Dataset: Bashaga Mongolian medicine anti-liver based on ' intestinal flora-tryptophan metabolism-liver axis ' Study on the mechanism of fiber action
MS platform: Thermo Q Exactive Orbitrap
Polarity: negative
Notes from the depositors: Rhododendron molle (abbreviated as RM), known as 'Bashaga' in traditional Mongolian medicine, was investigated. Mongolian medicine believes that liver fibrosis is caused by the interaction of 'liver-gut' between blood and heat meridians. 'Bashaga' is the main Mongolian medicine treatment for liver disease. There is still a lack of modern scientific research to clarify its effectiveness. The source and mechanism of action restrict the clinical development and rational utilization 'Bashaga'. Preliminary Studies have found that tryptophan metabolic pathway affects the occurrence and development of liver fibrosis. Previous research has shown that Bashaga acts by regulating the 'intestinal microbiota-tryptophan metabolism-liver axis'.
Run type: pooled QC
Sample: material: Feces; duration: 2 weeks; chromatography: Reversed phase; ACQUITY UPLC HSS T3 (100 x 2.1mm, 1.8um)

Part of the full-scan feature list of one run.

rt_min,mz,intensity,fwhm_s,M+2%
8.69,594.221,4.4e4,30,-
8.69,499.309,4.4e4,15,-
8.69,698.910,4.2e4,45,-
8.72,295.228,3.5e5,11,-
8.72,543.369,1.7e5,9,-
8.72,459.312,1.6e5,11,-
8.72,568.362,1.3e5,9,-
8.72,459.348,9.2e4,13,-
8.72,601.410,8.2e4,15,-
8.72,551.395,4.7e4,24,-
8.72,463.343,4.7e4,15,-
8.72,562.284,4.2e4,35,-
8.72,340.854,3.9e4,59,-
8.72,523.309,3.7e4,21,-
8.76,580.235,2.6e5,6,-
8.76,369.137,1.8e5,9,-
8.76,250.145,1.6e5,6,-
8.76,551.344,1.4e5,9,-
8.76,115.922,5.5e4,28,-
8.76,234.855,5.4e4,9,-
8.76,513.289,4.9e4,9,-
8.76,539.171,4.5e4,9,-
8.76,161.849,3.8e4,67,-
8.80,580.334,2.9e5,11,-
8.80,479.338,2.4e5,17,-
8.80,553.315,1.3e5,13,-
8.80,593.219,1.3e5,28,-
8.80,557.315,6.3e4,13,-
8.80,571.289,6.0e4,13,-
8.80,501.320,5.0e4,6,-
8.80,449.328,4.9e4,9,-
8.80,461.172,4.5e4,17,-
8.80,510.291,3.7e4,11,-
8.80,171.831,3.4e4,24,-
8.80,495.280,3.0e4,24,-
8.83,398.177,2.5e5,11,-
8.83,464.094,2.4e5,13,-
8.83,461.327,2.0e5,9,-
8.83,335.236,1.9e5,8,-
8.83,491.338,1.7e5,11,-
8.83,354.188,1.2e5,15,-
8.83,567.097,7.0e4,13,-
8.83,328.052,5.8e4,30,-
8.87,418.159,5.2e5,8,33
8.87,132.867,4.4e5,87,-
8.87,435.234,3.5e5,8,-
8.87,447.190,3.4e5,8,41
8.87,467.172,3.1e5,8,-
8.87,434.153,3.1e5,11,39
8.87,444.181,3.0e5,11,-
8.87,451.327,2.7e5,8,-
8.87,499.109,2.7e5,13,-
8.87,481.170,2.6e5,11,-
8.87,440.187,2.3e5,8,-
8.87,415.179,2.3e5,8,-
8.87,561.281,1.9e5,28,-
8.87,442.166,1.7e5,15,-
8.87,443.316,1.6e5,13,-
8.87,428.187,1.6e5,17,-
8.87,433.296,1.6e5,13,-
8.87,389.155,1.5e5,8,-
8.87,205.839,1.4e5,69,-
8.87,471.348,1.4e5,11,-
8.87,136.862,1.3e5,78,-
8.87,562.104,1.3e5,8,-
8.87,403.180,1.2e5,8,-
8.87,153.899,1.1e5,11,-
8.87,464.180,1.1e5,8,-
8.87,416.174,9.8e4,8,-
8.87,428.118,9.5e4,15,-
8.87,159.886,8.7e4,100,-
8.87,453.140,8.1e4,11,-
8.87,622.510,8.1e4,8,-
8.87,457.296,7.9e4,13,-
8.87,411.185,4.7e4,13,-
8.87,469.172,2.8e4,17,-
8.90,608.189,3.9e5,6,-
8.90,153.868,2.8e5,113,-
8.90,118.898,2.8e5,13,-
8.90,141.867,2.4e5,11,-
8.90,155.865,2.3e5,61,-
8.90,578.247,2.0e5,6,-
8.90,118.926,1.9e5,61,-
8.90,152.886,1.7e5,11,-
8.90,451.143,1.7e5,13,-
8.90,120.895,1.5e5,11,-
8.90,194.905,1.3e5,13,-
8.90,138.889,1.2e5,13,-
8.90,220.873,9.0e4,15,-
8.90,182.919,8.5e4,24,-
8.90,148.969,7.5e4,9,-
8.90,515.177,6.6e4,11,-
8.90,162.913,6.3e4,26,-
8.90,177.908,5.5e4,13,-
8.90,365.270,4.9e4,15,-
8.90,126.880,4.5e4,37,-
8.90,199.886,3.1e4,13,-
8.94,216.880,4.5e5,9,-
8.94,234.819,2.7e5,43,-
8.94,218.876,2.7e5,9,-
